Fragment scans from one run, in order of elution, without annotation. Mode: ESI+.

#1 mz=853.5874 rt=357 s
mass=105.112; intensity=392 | mass=184.077; intensity=726 | mass=334.154; intensity=464 | mass=421.085; intensity=406 | mass=422.252; intensity=435 | mass=467.209; intensity=508 | mass=525.249; intensity=435 | mass=534.092; intensity=406 | mass=578.938; intensity=493 | mass=631.814; intensity=435 | mass=699.361; intensity=493 | mass=715.149; intensity=450 | mass=828.253; intensity=464 | mass=853.583; intensity=10000

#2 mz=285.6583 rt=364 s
mass=104.112; intensity=4204 | mass=113.102; intensity=4058 | mass=125.009; intensity=5220 | mass=131.003; intensity=7681 | mass=180.964; intensity=3767 | mass=182.976; intensity=3767 | mass=190.930; intensity=4927 | mass=215.097; intensity=4204 | mass=228.978; intensity=10000 | mass=247.118; intensity=4783 | mass=249.226; intensity=4927 | mass=263.907; intensity=4927 | mass=268.151; intensity=3767 | mass=268.299; intensity=3914

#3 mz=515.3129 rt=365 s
mass=86.102; intensity=1180 | mass=104.111; intensity=10000 | mass=125.004; intensity=538 | mass=146.986; intensity=2644 | mass=184.076; intensity=1346 | mass=198.970; intensity=760 | mass=228.983; intensity=499 | mass=313.273; intensity=1781 | mass=437.200; intensity=491 | mass=459.248; intensity=9810 | mass=460.250; intensity=1536 | mass=478.327; intensity=1108 | mass=479.341; intensity=713 | mass=515.315; intensity=9404

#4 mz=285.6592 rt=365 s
mass=112.996; intensity=2773 | mass=136.935; intensity=2377 | mass=162.132; intensity=2673 | mass=178.059; intensity=3960 | mass=184.077; intensity=10000 | mass=190.966; intensity=2673 | mass=228.978; intensity=6338 | mass=240.095; intensity=3367 | mass=247.116; intensity=2278 | mass=254.979; intensity=2278 | mass=256.012; intensity=2971 | mass=269.937; intensity=2377 | mass=274.778; intensity=3762 | mass=277.166; intensity=2377

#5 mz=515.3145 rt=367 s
mass=86.102; intensity=969 | mass=104.112; intensity=5791 | mass=146.985; intensity=1398 | mass=184.076; intensity=406 | mass=313.277; intensity=1891 | mass=459.249; intensity=10000 | mass=460.253; intensity=1830 | mass=478.332; intensity=500 | mass=515.315; intensity=5620

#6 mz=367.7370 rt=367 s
mass=104.112; intensity=1390 | mass=125.991; intensity=1368 | mass=167.044; intensity=1346 | mass=178.053; intensity=1214 | mass=184.080; intensity=3752 | mass=216.978; intensity=1434 | mass=275.155; intensity=3708 | mass=277.156; intensity=10000 | mass=286.160; intensity=4658 | mass=293.163; intensity=2097 | mass=297.169; intensity=2583 | mass=298.172; intensity=1810 | mass=314.080; intensity=1236 | mass=321.158; intensity=1390

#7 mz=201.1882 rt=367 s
mass=83.091; intensity=1086 | mass=89.066; intensity=743 | mass=95.094; intensity=514 | mass=97.106; intensity=495 | mass=103.065; intensity=495 | mass=103.081; intensity=3181 | mass=117.093; intensity=1010 | mass=123.123; intensity=609 | mass=131.100; intensity=495 | mass=131.118; intensity=533 | mass=137.969; intensity=495 | mass=158.961; intensity=552 | mass=179.112; intensity=571 | mass=201.186; intensity=10000

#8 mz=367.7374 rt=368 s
mass=104.113; intensity=6357 | mass=167.042; intensity=2290 | mass=172.956; intensity=2383 | mass=184.076; intensity=8506 | mass=185.078; intensity=2290 | mass=244.033; intensity=2524 | mass=257.157; intensity=2150 | mass=268.155; intensity=2617 | mass=275.154; intensity=3972 | mass=276.857; intensity=3506 | mass=276.877; intensity=3552 | mass=277.152; intensity=10000 | mass=286.162; intensity=3645 | mass=331.218; intensity=2756

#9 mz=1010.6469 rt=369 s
mass=104.111; intensity=1871 | mass=146.986; intensity=940 | mass=313.277; intensity=687 | mass=459.249; intensity=5791 | mass=460.249; intensity=1838 | mass=461.251; intensity=507 | mass=496.342; intensity=732 | mass=518.323; intensity=10000 | mass=519.324; intensity=3484

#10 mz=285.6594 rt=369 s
mass=104.112; intensity=10000 | mass=118.926; intensity=4307 | mass=136.937; intensity=6616 | mass=149.014; intensity=6309 | mass=154.946; intensity=4460 | mass=180.964; intensity=7690 | mass=184.076; intensity=6309 | mass=193.063; intensity=4153 | mass=216.981; intensity=8154 | mass=228.976; intensity=9692 | mass=254.998; intensity=4768 | mass=275.150; intensity=8770 | mass=276.833; intensity=5229 | mass=282.958; intensity=6152

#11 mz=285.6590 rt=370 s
mass=86.101; intensity=3428 | mass=98.989; intensity=3999 | mass=125.007; intensity=4714 | mass=157.040; intensity=4143 | mass=165.043; intensity=6855 | mass=172.965; intensity=4429 | mass=184.074; intensity=7144 | mass=190.963; intensity=3286 | mass=228.980; intensity=6001 | mass=244.023; intensity=3286 | mass=251.998; intensity=5288 | mass=255.043; intensity=3999 | mass=275.152; intensity=10000 | mass=277.162; intensity=7285

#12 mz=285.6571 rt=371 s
mass=104.112; intensity=7144 | mass=112.995; intensity=5239 | mass=113.107; intensity=5078 | mass=129.129; intensity=5078 | mass=136.934; intensity=10000 | mass=154.945; intensity=5396 | mass=167.053; intensity=5239 | mass=180.957; intensity=9048 | mass=184.080; intensity=7461 | mass=197.038; intensity=5874 | mass=239.860; intensity=5078 | mass=240.034; intensity=5239 | mass=241.989; intensity=5239 | mass=267.869; intensity=4602

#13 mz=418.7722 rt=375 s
mass=184.073; intensity=1117 | mass=187.151; intensity=667 | mass=232.150; intensity=558 | mass=269.982; intensity=612 | mass=277.157; intensity=1207 | mass=285.174; intensity=1009 | mass=303.138; intensity=558 | mass=303.182; intensity=3044 | mass=304.198; intensity=630 | mass=313.199; intensity=937 | mass=331.211; intensity=955 | mass=353.192; intensity=649 | mass=409.771; intensity=612 | mass=418.774; intensity=10000

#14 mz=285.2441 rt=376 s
mass=85.105; intensity=571 | mass=95.090; intensity=531 | mass=99.122; intensity=571 | mass=111.119; intensity=755 | mass=112.127; intensity=531 | mass=184.076; intensity=673 | mass=194.203; intensity=510 | mass=210.118; intensity=510 | mass=211.208; intensity=919 | mass=216.992; intensity=510 | mass=265.253; intensity=653 | mass=270.238; intensity=653 | mass=279.160; intensity=571 | mass=285.245; intensity=10000

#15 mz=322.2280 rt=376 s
mass=85.110; intensity=718 | mass=112.033; intensity=3940 | mass=121.039; intensity=1584 | mass=131.005; intensity=1134 | mass=149.014; intensity=554 | mass=167.027; intensity=1004 | mass=198.126; intensity=589 | mass=217.130; intensity=7446 | mass=223.053; intensity=2242 | mass=285.176; intensity=485 | mass=285.245; intensity=545 | mass=303.186; intensity=3740 | mass=304.189; intensity=641 | mass=322.228; intensity=10000

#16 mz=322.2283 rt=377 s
mass=85.035; intensity=651 | mass=95.088; intensity=955 | mass=112.032; intensity=1714 | mass=121.038; intensity=825 | mass=200.087; intensity=998 | mass=217.130; intensity=6509 | mass=223.051; intensity=2971 | mass=267.163; intensity=1323 | mass=285.235; intensity=694 | mass=286.171; intensity=694 | mass=290.119; intensity=716 | mass=303.142; intensity=933 | mass=303.183; intensity=3103 | mass=322.229; intensity=10000

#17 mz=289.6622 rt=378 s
mass=105.074; intensity=4219 | mass=121.037; intensity=5312 | mass=178.056; intensity=4531 | mass=211.971; intensity=4219 | mass=212.949; intensity=4375 | mass=214.945; intensity=4688 | mass=228.980; intensity=6250 | mass=232.952; intensity=5469 | mass=256.127; intensity=10000 | mass=267.872; intensity=5312 | mass=276.691; intensity=5625 | mass=278.134; intensity=4688 | mass=278.169; intensity=4219 | mass=280.799; intensity=5000

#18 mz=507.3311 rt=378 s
mass=104.110; intensity=232 | mass=107.093; intensity=232 | mass=117.099; intensity=232 | mass=121.103; intensity=195 | mass=184.076; intensity=1730 | mass=195.069; intensity=352 | mass=227.136; intensity=255 | mass=337.184; intensity=232 | mass=409.143; intensity=195 | mass=437.137; intensity=210 | mass=437.260; intensity=517 | mass=449.768; intensity=367 | mass=504.338; intensity=247 | mass=507.330; intensity=10000

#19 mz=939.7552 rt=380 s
mass=339.222; intensity=1991 | mass=340.225; intensity=462 | mass=345.238; intensity=723 | mass=357.233; intensity=3264 | mass=358.236; intensity=563 | mass=375.242; intensity=1538 | mass=639.487; intensity=10000 | mass=640.491; intensity=3472 | mass=641.494; intensity=820

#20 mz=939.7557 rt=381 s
mass=321.211; intensity=740 | mass=339.223; intensity=4348 | mass=340.226; intensity=893 | mass=345.238; intensity=456 | mass=357.233; intensity=5049 | mass=358.236; intensity=866 | mass=375.242; intensity=2383 | mass=376.246; intensity=421 | mass=639.488; intensity=10000 | mass=640.491; intensity=3662 | mass=641.477; intensity=1393 | mass=642.471; intensity=457

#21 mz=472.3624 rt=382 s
mass=112.031; intensity=663 | mass=217.129; intensity=1523 | mass=223.050; intensity=623 | mass=267.166; intensity=535 | mass=285.176; intensity=714 | mass=303.185; intensity=2054 | mass=322.229; intensity=10000 | mass=322.731; intensity=5356 | mass=323.229; intensity=1432 | mass=331.233; intensity=853 | mass=331.734; intensity=589 | mass=342.738; intensity=924 | mass=359.210; intensity=724 | mass=377.223; intensity=504

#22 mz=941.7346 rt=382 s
mass=321.212; intensity=1382 | mass=325.232; intensity=581 | mass=339.221; intensity=6055 | mass=340.226; intensity=1324 | mass=357.196; intensity=599 | mass=357.234; intensity=7915 | mass=358.234; intensity=1687 | mass=375.242; intensity=3960 | mass=376.240; intensity=696 | mass=639.485; intensity=5332 | mass=640.493; intensity=1635 | mass=641.468; intensity=10000 | mass=642.473; intensity=2625 | mass=643.464; intensity=852

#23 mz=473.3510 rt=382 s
mass=217.131; intensity=1353 | mass=223.050; intensity=565 | mass=303.185; intensity=1699 | mass=304.190; intensity=434 | mass=322.229; intensity=10000 | mass=322.730; intensity=3071 | mass=323.233; intensity=607 | mass=359.213; intensity=734 | mass=377.225; intensity=484

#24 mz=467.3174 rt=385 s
mass=81.075; intensity=1008 | mass=100.018; intensity=902 | mass=140.073; intensity=1167 | mass=142.026; intensity=902 | mass=175.138; intensity=902 | mass=230.110; intensity=928 | mass=292.306; intensity=5864 | mass=310.310; intensity=1459 | mass=311.310; intensity=955 | mass=423.289; intensity=1644 | mass=446.297; intensity=1857 | mass=464.317; intensity=10000 | mass=465.318; intensity=3633 | mass=467.312; intensity=3235

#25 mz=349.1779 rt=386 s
mass=95.086; intensity=692 | mass=119.088; intensity=564 | mass=131.001; intensity=487 | mass=147.047; intensity=1051 | mass=163.112; intensity=513 | mass=177.073; intensity=641 | mass=184.094; intensity=513 | mass=196.107; intensity=667 | mass=229.188; intensity=513 | mass=230.141; intensity=590 | mass=295.691; intensity=590 | mass=332.144; intensity=641 | mass=333.239; intensity=718 | mass=349.176; intensity=10000

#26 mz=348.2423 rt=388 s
mass=83.090; intensity=749 | mass=99.026; intensity=701 | mass=112.032; intensity=1281 | mass=121.041; intensity=942 | mass=132.013; intensity=676 | mass=145.107; intensity=724 | mass=149.016; intensity=1473 | mass=168.045; intensity=701 | mass=177.168; intensity=773 | mass=223.050; intensity=1160 | mass=230.139; intensity=5459 | mass=311.184; intensity=1063 | mass=329.213; intensity=991 | mass=348.244; intensity=10000

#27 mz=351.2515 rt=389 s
mass=135.123; intensity=745 | mass=196.142; intensity=1780 | mass=253.169; intensity=874 | mass=260.076; intensity=1230 | mass=262.230; intensity=679 | mass=266.089; intensity=906 | mass=309.209; intensity=745 | mass=311.199; intensity=745 | mass=328.022; intensity=679 | mass=329.275; intensity=647 | mass=334.159; intensity=809 | mass=349.167; intensity=906 | mass=349.282; intensity=906 | mass=351.255; intensity=10000

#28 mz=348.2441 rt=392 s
mass=112.032; intensity=562 | mass=131.005; intensity=391 | mass=149.013; intensity=775 | mass=167.027; intensity=665 | mass=223.050; intensity=507 | mass=230.145; intensity=699 | mass=237.224; intensity=603 | mass=293.183; intensity=775 | mass=311.191; intensity=2905 | mass=311.240; intensity=473 | mass=312.194; intensity=274 | mass=329.198; intensity=2118 | mass=331.205; intensity=452 | mass=348.244; intensity=10000

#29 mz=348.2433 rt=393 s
mass=95.091; intensity=616 | mass=131.005; intensity=887 | mass=197.093; intensity=587 | mass=219.216; intensity=602 | mass=220.215; intensity=602 | mass=223.049; intensity=587 | mass=230.139; intensity=1038 | mass=311.192; intensity=3655 | mass=312.197; intensity=1022 | mass=315.139; intensity=767 | mass=329.205; intensity=1775 | mass=330.200; intensity=692 | mass=340.408; intensity=872 | mass=348.246; intensity=10000

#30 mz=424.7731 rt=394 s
mass=85.032; intensity=10000 | mass=98.102; intensity=2277 | mass=135.011; intensity=2114 | mass=137.139; intensity=2683 | mass=149.028; intensity=2520 | mass=165.101; intensity=2603 | mass=240.110; intensity=2439 | mass=254.155; intensity=2520 | mass=293.026; intensity=2764 | mass=293.161; intensity=2764 | mass=329.205; intensity=2764 | mass=355.218; intensity=4146 | mass=376.243; intensity=2195 | mass=415.791; intensity=2195

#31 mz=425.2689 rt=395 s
mass=80.954; intensity=1179 | mass=85.035; intensity=7847 | mass=95.062; intensity=775 | mass=95.093; intensity=842 | mass=144.105; intensity=1111 | mass=241.940; intensity=875 | mass=247.244; intensity=842 | mass=259.141; intensity=875 | mass=265.262; intensity=1010 | mass=282.906; intensity=977 | mass=293.227; intensity=875 | mass=351.887; intensity=775 | mass=367.261; intensity=1381 | mass=425.270; intensity=10000

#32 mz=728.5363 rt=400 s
mass=206.128; intensity=421 | mass=243.145; intensity=938 | mass=337.205; intensity=1036 | mass=374.259; intensity=5903 | mass=374.762; intensity=2449 | mass=375.261; intensity=644 | mass=377.267; intensity=10000 | mass=378.269; intensity=1552 | mass=551.398; intensity=1708 | mass=551.899; intensity=998 | mass=552.402; intensity=553

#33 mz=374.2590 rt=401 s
mass=81.077; intensity=406 | mass=112.030; intensity=280 | mass=131.008; intensity=467 | mass=135.125; intensity=363 | mass=167.026; intensity=307 | mass=243.143; intensity=972 | mass=263.236; intensity=670 | mass=264.247; intensity=423 | mass=319.197; intensity=456 | mass=337.202; intensity=1895 | mass=337.278; intensity=428 | mass=338.213; intensity=368 | mass=355.211; intensity=390 | mass=374.260; intensity=10000

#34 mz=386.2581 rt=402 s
mass=109.105; intensity=1123 | mass=148.821; intensity=767 | mass=149.013; intensity=1041 | mass=163.152; intensity=986 | mass=167.020; intensity=904 | mass=176.173; intensity=986 | mass=180.026; intensity=795 | mass=195.111; intensity=931 | mass=209.122; intensity=1561 | mass=245.235; intensity=1041 | mass=320.208; intensity=822 | mass=337.209; intensity=3042 | mass=343.210; intensity=1398 | mass=386.257; intensity=10000

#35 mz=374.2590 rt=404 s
mass=81.075; intensity=448 | mass=95.091; intensity=591 | mass=121.106; intensity=285 | mass=131.005; intensity=941 | mass=137.134; intensity=323 | mass=149.015; intensity=1230 | mass=167.029; intensity=353 | mass=197.122; intensity=788 | mass=223.052; intensity=343 | mass=263.240; intensity=1501 | mass=319.196; intensity=622 | mass=337.207; intensity=3040 | mass=338.212; intensity=727 | mass=374.259; intensity=10000

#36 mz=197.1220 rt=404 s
mass=81.074; intensity=3135 | mass=91.060; intensity=1122 | mass=95.088; intensity=2871 | mass=99.085; intensity=990 | mass=109.103; intensity=1420 | mass=112.997; intensity=1716 | mass=121.107; intensity=1287 | mass=131.006; intensity=9536 | mass=149.016; intensity=10000 | mass=151.022; intensity=1023 | mass=167.022; intensity=4092 | mass=185.034; intensity=990 | mass=188.115; intensity=1056 | mass=197.118; intensity=1650

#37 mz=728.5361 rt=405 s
mass=337.206; intensity=934 | mass=374.259; intensity=3977 | mass=374.760; intensity=1932 | mass=375.262; intensity=495 | mass=377.267; intensity=10000 | mass=378.270; intensity=1461 | mass=551.398; intensity=1732 | mass=551.898; intensity=1331 | mass=552.400; intensity=493

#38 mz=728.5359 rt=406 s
mass=337.206; intensity=1163 | mass=374.259; intensity=4434 | mass=374.761; intensity=2129 | mass=375.263; intensity=685 | mass=377.267; intensity=10000 | mass=378.270; intensity=1573 | mass=551.397; intensity=2163 | mass=551.900; intensity=1406 | mass=552.401; intensity=491

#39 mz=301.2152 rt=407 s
mass=81.075; intensity=957 | mass=93.069; intensity=587 | mass=95.094; intensity=741 | mass=97.105; intensity=710 | mass=123.118; intensity=926 | mass=156.135; intensity=710 | mass=203.186; intensity=648 | mass=210.973; intensity=679 | mass=241.148; intensity=1235 | mass=257.024; intensity=771 | mass=257.189; intensity=803 | mass=265.184; intensity=1049 | mass=283.260; intensity=587 | mass=301.218; intensity=10000

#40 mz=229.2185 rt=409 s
mass=75.053; intensity=346 | mass=81.076; intensity=334 | mass=85.105; intensity=2122 | mass=86.110; intensity=417 | mass=89.065; intensity=787 | mass=97.073; intensity=775 | mass=97.107; intensity=358 | mass=103.080; intensity=393 | mass=112.074; intensity=322 | mass=121.094; intensity=405 | mass=131.112; intensity=596 | mass=173.157; intensity=620 | mass=217.812; intensity=429 | mass=229.220; intensity=10000

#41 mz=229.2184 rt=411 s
mass=83.092; intensity=1680 | mass=85.106; intensity=1827 | mass=89.064; intensity=2888 | mass=96.092; intensity=506 | mass=97.070; intensity=832 | mass=103.080; intensity=2937 | mass=117.095; intensity=1451 | mass=121.090; intensity=734 | mass=126.108; intensity=555 | mass=139.115; intensity=963 | mass=153.136; intensity=604 | mass=220.877; intensity=587 | mass=224.940; intensity=538 | mass=229.220; intensity=10000

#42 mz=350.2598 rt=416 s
mass=85.106; intensity=520 | mass=109.108; intensity=662 | mass=112.032; intensity=4570 | mass=121.036; intensity=1050 | mass=131.005; intensity=833 | mass=149.016; intensity=1589 | mass=167.022; intensity=899 | mass=223.049; intensity=1741 | mass=231.146; intensity=3889 | mass=239.239; intensity=918 | mass=313.209; intensity=1996 | mass=313.273; intensity=596 | mass=331.218; intensity=3452 | mass=350.259; intensity=10000

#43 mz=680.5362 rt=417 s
mass=231.146; intensity=576 | mass=350.259; intensity=1770 | mass=350.761; intensity=687 | mass=353.267; intensity=10000 | mass=354.271; intensity=1404 | mass=515.398; intensity=1098 | mass=515.900; intensity=869

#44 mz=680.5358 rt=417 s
mass=231.144; intensity=577 | mass=350.260; intensity=1526 | mass=350.761; intensity=566 | mass=353.267; intensity=10000 | mass=354.271; intensity=1327 | mass=515.399; intensity=1019 | mass=515.901; intensity=451

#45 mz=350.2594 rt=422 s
mass=95.091; intensity=438 | mass=112.035; intensity=502 | mass=131.006; intensity=421 | mass=149.016; intensity=929 | mass=167.023; intensity=470 | mass=223.050; intensity=745 | mass=231.144; intensity=1010 | mass=239.243; intensity=627 | mass=240.244; intensity=670 | mass=313.205; intensity=1005 | mass=313.276; intensity=854 | mass=331.217; intensity=2971 | mass=331.281; intensity=427 | mass=350.259; intensity=10000

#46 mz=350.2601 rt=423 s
mass=95.091; intensity=559 | mass=112.033; intensity=1031 | mass=131.006; intensity=648 | mass=149.014; intensity=522 | mass=167.025; intensity=547 | mass=223.053; intensity=930 | mass=231.145; intensity=1075 | mass=239.238; intensity=1062 | mass=313.203; intensity=1251 | mass=313.276; intensity=1094 | mass=314.278; intensity=578 | mass=331.214; intensity=2477 | mass=332.216; intensity=616 | mass=350.259; intensity=10000

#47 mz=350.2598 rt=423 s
mass=109.101; intensity=332 | mass=131.007; intensity=655 | mass=149.017; intensity=723 | mass=165.096; intensity=183 | mass=223.051; intensity=279 | mass=231.142; intensity=1098 | mass=239.238; intensity=511 | mass=313.212; intensity=583 | mass=313.276; intensity=520 | mass=314.271; intensity=222 | mass=331.175; intensity=246 | mass=331.219; intensity=703 | mass=332.239; intensity=197 | mass=350.259; intensity=10000

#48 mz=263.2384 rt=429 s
mass=83.092; intensity=1209 | mass=95.090; intensity=2189 | mass=99.086; intensity=992 | mass=107.090; intensity=822 | mass=109.106; intensity=822 | mass=123.119; intensity=1052 | mass=133.105; intensity=1718 | mass=147.123; intensity=1257 | mass=149.135; intensity=847 | mass=151.150; intensity=895 | mass=163.150; intensity=1149 | mass=245.231; intensity=3071 | mass=246.237; intensity=822 | mass=263.242; intensity=10000

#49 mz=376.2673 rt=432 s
mass=131.004; intensity=2728 | mass=131.074; intensity=2545 | mass=138.095; intensity=3000 | mass=149.015; intensity=3183 | mass=149.136; intensity=3728 | mass=171.115; intensity=2545 | mass=232.966; intensity=2819 | mass=247.250; intensity=3000 | mass=265.253; intensity=10000 | mass=284.281; intensity=3000 | mass=339.222; intensity=8181 | mass=339.284; intensity=4728 | mass=340.055; intensity=3364 | mass=357.229; intensity=5457

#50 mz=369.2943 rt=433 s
mass=97.105; intensity=516 | mass=103.091; intensity=423 | mass=179.881; intensity=469 | mass=184.072; intensity=469 | mass=189.180; intensity=610 | mass=207.181; intensity=516 | mass=257.961; intensity=540 | mass=287.236; intensity=610 | mass=291.084; intensity=704 | mass=330.753; intensity=610 | mass=334.190; intensity=822 | mass=349.010; intensity=587 | mass=365.126; intensity=540 | mass=369.298; intensity=10000

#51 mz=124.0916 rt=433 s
mass=106.071; intensity=1211 | mass=115.968; intensity=528 | mass=116.982; intensity=839 | mass=124.092; intensity=10000

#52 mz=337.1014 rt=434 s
mass=140.984; intensity=405 | mass=149.138; intensity=461 | mass=151.010; intensity=442 | mass=174.991; intensity=1013 | mass=178.007; intensity=442 | mass=189.010; intensity=902 | mass=191.005; intensity=405 | mass=209.091; intensity=387 | mass=222.082; intensity=461 | mass=241.057; intensity=387 | mass=256.121; intensity=479 | mass=257.132; intensity=424 | mass=265.220; intensity=608 | mass=337.104; intensity=10000

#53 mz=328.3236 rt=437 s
mass=109.107; intensity=1033 | mass=137.137; intensity=881 | mass=205.024; intensity=1064 | mass=232.162; intensity=638 | mass=233.231; intensity=790 | mass=251.276; intensity=608 | mass=258.148; intensity=1094 | mass=301.183; intensity=973 | mass=303.290; intensity=608 | mass=306.779; intensity=547 | mass=310.303; intensity=669 | mass=311.295; intensity=1094 | mass=326.383; intensity=1125 | mass=328.325; intensity=10000

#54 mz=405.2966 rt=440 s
mass=80.951; intensity=1006 | mass=113.104; intensity=849 | mass=155.022; intensity=944 | mass=165.044; intensity=786 | mass=184.077; intensity=1163 | mass=250.141; intensity=723 | mass=298.034; intensity=786 | mass=347.124; intensity=755 | mass=355.215; intensity=975 | mass=383.210; intensity=755 | mass=384.279; intensity=723 | mass=403.264; intensity=2578 | mass=403.331; intensity=755 | mass=405.295; intensity=10000

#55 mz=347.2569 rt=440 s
mass=167.144; intensity=728 | mass=210.922; intensity=477 | mass=233.251; intensity=454 | mass=252.106; intensity=750 | mass=268.149; intensity=386 | mass=278.897; intensity=454 | mass=291.158; intensity=477 | mass=304.984; intensity=545 | mass=345.233; intensity=432 | mass=347.254; intensity=10000

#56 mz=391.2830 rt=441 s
mass=111.046; intensity=370 | mass=152.950; intensity=370 | mass=179.113; intensity=458 | mass=290.034; intensity=352 | mass=303.235; intensity=598 | mass=319.132; intensity=387 | mass=325.214; intensity=405 | mass=329.170; intensity=352 | mass=333.317; intensity=405 | mass=345.206; intensity=722 | mass=364.131; intensity=493 | mass=371.238; intensity=405 | mass=374.351; intensity=475 | mass=391.284; intensity=10000

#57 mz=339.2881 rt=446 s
mass=83.093; intensity=1046 | mass=95.954; intensity=948 | mass=109.103; intensity=751 | mass=151.153; intensity=817 | mass=239.224; intensity=817 | mass=294.197; intensity=784 | mass=321.309; intensity=1274 | mass=331.218; intensity=1765 | mass=332.224; intensity=948 | mass=335.012; intensity=817 | mass=337.039; intensity=915 | mass=337.107; intensity=9736 | mass=337.272; intensity=2712 | mass=339.285; intensity=10000

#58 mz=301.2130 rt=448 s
mass=81.074; intensity=164 | mass=86.109; intensity=143 | mass=90.064; intensity=121 | mass=95.052; intensity=146 | mass=95.088; intensity=239 | mass=118.096; intensity=114 | mass=125.142; intensity=121 | mass=222.232; intensity=121 | mass=240.239; intensity=522 | mass=257.249; intensity=214 | mass=258.256; intensity=1243 | mass=259.256; intensity=211 | mass=276.247; intensity=282 | mass=301.212; intensity=10000

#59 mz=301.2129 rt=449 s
mass=83.057; intensity=263 | mass=85.105; intensity=550 | mass=86.112; intensity=441 | mass=96.095; intensity=348 | mass=97.099; intensity=379 | mass=123.124; intensity=302 | mass=240.241; intensity=627 | mass=241.243; intensity=426 | mass=258.252; intensity=3127 | mass=259.256; intensity=983 | mass=275.257; intensity=325 | mass=276.259; intensity=526 | mass=277.267; intensity=403 | mass=301.213; intensity=10000

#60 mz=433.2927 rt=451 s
mass=120.085; intensity=3601 | mass=121.082; intensity=726 | mass=131.055; intensity=833 | mass=143.090; intensity=914 | mass=144.979; intensity=860 | mass=162.998; intensity=699 | mass=166.089; intensity=2742 | mass=167.090; intensity=1263 | mass=304.995; intensity=806 | mass=365.304; intensity=1237 | mass=430.032; intensity=1237 | mass=431.119; intensity=699 | mass=431.317; intensity=1613 | mass=433.291; intensity=10000

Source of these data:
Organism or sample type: Homo sapiens
Acquired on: impact
Time: day 0
Method: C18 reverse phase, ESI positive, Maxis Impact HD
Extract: ethanol-water (9:1)
Clinical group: healthy
Material: feces
Project: Malawi Legume Study
